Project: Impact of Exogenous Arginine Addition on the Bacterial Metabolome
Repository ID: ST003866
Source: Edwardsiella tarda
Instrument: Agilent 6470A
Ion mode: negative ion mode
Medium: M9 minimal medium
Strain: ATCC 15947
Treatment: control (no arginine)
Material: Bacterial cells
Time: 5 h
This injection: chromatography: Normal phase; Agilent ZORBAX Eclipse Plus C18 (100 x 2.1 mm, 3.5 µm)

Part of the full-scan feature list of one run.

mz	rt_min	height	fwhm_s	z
431.0320	6.39	1.8e6	34	-
282.9809	6.39	1.8e6	33	-
449.0425	6.39	1.2e6	39	-
421.9415	6.39	1.1e6	4	-
304.2125	6.40	4.3e6	4	-
269.1391	6.40	3.2e6	5	-
355.0001	6.40	3.1e6	43	-
426.9823	6.40	1.5e6	31	-
515.0502	6.40	1.3e6	26	-
465.0528	6.40	1.2e6	27	-
549.0371	6.40	9.6e5	33	-
404.9794	6.40	9.4e5	40	-
221.1177	6.41	4.3e6	4	-
377.0037	6.41	4.0e6	31	-
503.9447	6.41	2.2e6	5	-
503.0143	6.41	2.0e6	44	-
396.9916	6.41	1.9e6	62	-
243.0997	6.41	1.9e6	4	-
272.1865	6.41	1.7e6	3	-
490.9946	6.41	1.7e6	46	-
344.9788	6.41	1.6e6	13	-
543.0463	6.41	1.1e6	34	-
483.0077	6.42	3.4e6	41	-
471.0074	6.42	3.1e6	44	-
505.0105	6.42	3.0e6	43	-
519.0259	6.42	2.9e6	31	-
357.0928	6.42	2.8e6	4	-
501.0355	6.42	2.6e6	30	-
376.9850	6.42	2.4e6	41	-
599.2578	6.42	2.3e6	41	-
447.0077	6.42	2.2e6	57	-
461.0049	6.42	2.0e6	54	-
500.9985	6.42	2.0e6	45	-
357.0158	6.42	2.0e6	40	-
407.0133	6.42	1.8e6	54	-
509.0235	6.42	1.7e6	40	-
461.0239	6.42	1.6e6	57	-
400.9852	6.42	1.6e6	36	-
311.0873	6.42	1.5e6	3	-
442.9950	6.42	1.5e6	57	-
330.9819	6.42	1.4e6	45	-
480.9916	6.42	1.3e6	50	-
543.0079	6.42	1.3e6	42	-
423.0268	6.42	1.2e6	61	-
499.0397	6.42	1.2e6	30	-
446.9890	6.42	1.2e6	63	-
311.1262	6.42	1.2e6	6	-
425.0800	6.42	1.1e6	2	-
567.0278	6.42	1.0e6	38	-
470.9879	6.42	9.8e5	46	-
585.0176	6.42	8.7e5	34	-
248.0970	6.43	4.2e6	4	-
314.9876	6.43	4.2e6	11	-
487.0196	6.43	3.9e6	35	-
435.0069	6.43	3.2e6	42	-
394.9945	6.43	2.4e6	51	-
372.9910	6.43	2.2e6	48	-
362.9882	6.43	2.1e6	42	-
475.0204	6.43	1.9e6	54	-
488.9980	6.43	1.8e6	50	-
420.9916	6.43	1.8e6	50	-
401.0225	6.43	1.8e6	58	-
499.0201	6.43	1.7e6	43	-
517.0300	6.43	1.4e6	44	-
454.9951	6.43	1.3e6	68	-
507.0077	6.43	1.2e6	55	-
422.9891	6.43	1.2e6	66	-
471.0265	6.43	1.2e6	53	-
539.0147	6.43	1.0e6	43	-
595.0215	6.43	1.0e6	13	-
493.0486	6.43	1.0e6	27	-
521.0237	6.43	1.0e6	56	-
516.9918	6.43	9.9e5	38	-
575.0138	6.43	9.4e5	31	-
475.0386	6.43	9.3e5	26	-
371.9004	6.43	8.2e5	35	-
421.0107	6.44	3.7e6	40	-
211.1332	6.44	3.6e6	4	-
380.1392	6.44	1.6e6	3	-
433.0296	6.44	1.1e6	64	-
523.0213	6.44	1.1e6	62	-
484.9857	6.44	8.2e5	31	-
370.9943	6.45	3.3e6	43	-
274.9758	6.45	2.9e6	7	-
217.0474	6.45	2.3e6	4	-
547.0209	6.45	2.2e6	36	-
506.1953	6.45	2.1e6	4	-
437.0043	6.45	2.0e6	66	-
410.2208	6.45	1.9e6	3	-
533.0423	6.45	1.8e6	35	-
527.0140	6.45	1.5e6	47	-
535.0209	6.45	1.5e6	47	-
410.9889	6.45	1.4e6	58	-
476.9983	6.45	1.4e6	59	-
389.1190	6.45	1.3e6	2	-
448.9856	6.45	1.2e6	53	-
402.9831	6.45	1.2e6	51	-
320.9798	6.45	1.1e6	65	-
180.9878	6.45	9.2e5	6	-
495.0451	6.45	8.3e5	30	-
445.0480	6.45	8.3e5	4	-
492.9917	6.45	7.9e5	34	-
537.0169	6.46	2.2e6	41	-
419.0136	6.46	2.1e6	63	-
485.0040	6.46	2.0e6	44	-
468.9915	6.46	2.0e6	53	-
479.0140	6.46	1.9e6	54	-
404.9980	6.46	1.8e6	63	-
481.0294	6.46	1.7e6	41	-
364.9853	6.46	1.3e6	66	-
553.0111	6.46	1.2e6	42	-
513.0356	6.46	1.2e6	36	-
383.0314	6.46	9.9e5	41	-
457.0108	6.47	1.6e6	59	-
456.9919	6.47	1.6e6	51	-
436.2099	6.47	1.4e6	7	-
431.1704	6.47	1.4e6	3	-
334.9770	6.47	1.0e6	20	-
296.9787	6.47	9.4e5	15	-
329.2328	6.47	8.8e5	5	-
254.1757	6.48	2.1e6	4	-
515.2616	6.48	9.6e5	2	-
104.9525	6.48	8.8e5	87	-
260.9158	6.48	7.9e5	41	-
251.0919	6.49	4.5e6	4	-
341.9846	6.49	3.9e6	4	-
341.0611	6.49	1.9e6	4	-
188.9506	6.49	1.7e6	3	-
366.9826	6.49	1.3e6	54	-
190.9477	6.49	1.2e6	3	-
179.1068	6.49	1.2e6	3	-
380.9787	6.49	7.7e5	32	-
579.0284	6.50	1.5e6	42	-
355.9640	6.50	1.2e6	2	-
356.9788	6.50	1.0e6	27	-
112.9622	6.50	9.6e5	47	-
320.8904	6.50	7.3e5	63	-
438.9819	6.50	6.8e5	34	-
361.0277	6.50	6.7e5	3	-
452.9977	6.51	2.1e6	51	-
533.0047	6.51	1.9e6	46	-
559.0216	6.51	1.1e6	37	-
667.2458	6.51	1.0e6	35	-
550.9941	6.51	9.4e5	39	-
193.9510	6.52	8.2e5	17	-
357.9212	6.52	8.2e5	7	-
289.9339	6.52	7.7e5	19	-
251.1259	6.52	3.6e6	4	-
319.1134	6.52	9.1e5	2	-
325.1477	6.52	7.5e5	10	-
482.2518	6.53	1.3e6	19	-
552.2551	6.54	1.6e6	8	-
392.9794	6.54	1.4e6	26	-
249.0763	6.54	1.0e6	2	-
396.8905	6.54	8.9e5	69	-
581.0031	6.54	6.8e5	12	-
428.9791	6.54	6.2e5	26	-
177.0911	6.55	2.6e6	4	-
467.0132	6.55	2.5e6	44	-
432.9916	6.55	1.9e6	53	-
463.1606	6.55	1.9e6	4	-
551.0337	6.55	1.8e6	40	-
569.0242	6.55	1.7e6	38	-
565.0110	6.55	1.6e6	47	-
469.0107	6.55	1.5e6	68	-
444.9921	6.55	1.4e6	59	-
597.0181	6.55	1.4e6	37	-
424.9857	6.55	1.4e6	53	-
583.0412	6.55	1.4e6	32	-
298.9758	6.55	1.1e6	32	-
518.9892	6.55	8.6e5	31	-
547.0582	6.55	8.2e5	29	-
548.9955	6.55	7.9e5	23	-
165.0546	6.55	7.8e5	4	-
595.0192	6.55	7.7e5	17	-
135.0438	6.55	7.5e5	3	-
362.9693	6.56	3.7e6	4	-
438.2256	6.56	2.3e6	8	-
102.9555	6.56	2.3e6	117	-
223.0277	6.56	1.7e6	12	-
545.0046	6.56	1.1e6	43	-
593.0461	6.56	1.0e6	29	-
308.9782	6.56	6.7e5	6	-
656.8851	6.56	5.9e5	4	-
103.9189	6.56	5.7e5	4	-
213.1489	6.57	3.9e6	5	-
239.0591	6.57	2.1e6	9	-
256.1914	6.59	2.9e6	4	-
170.9432	6.59	7.7e5	72	-
223.1333	6.60	2.2e6	4	-
267.1023	6.60	9.6e5	3	-
236.9786	6.60	7.6e5	10	-
250.9941	6.60	7.5e5	4	-
589.0318	6.60	7.0e5	16	-
597.0575	6.60	6.8e5	22	-
416.9794	6.60	6.6e5	25	-
248.0971	6.61	5.5e6	4	-
287.2224	6.61	1.2e6	8	-
611.0360	6.61	1.1e6	36	-
453.2255	6.61	9.4e5	7	-
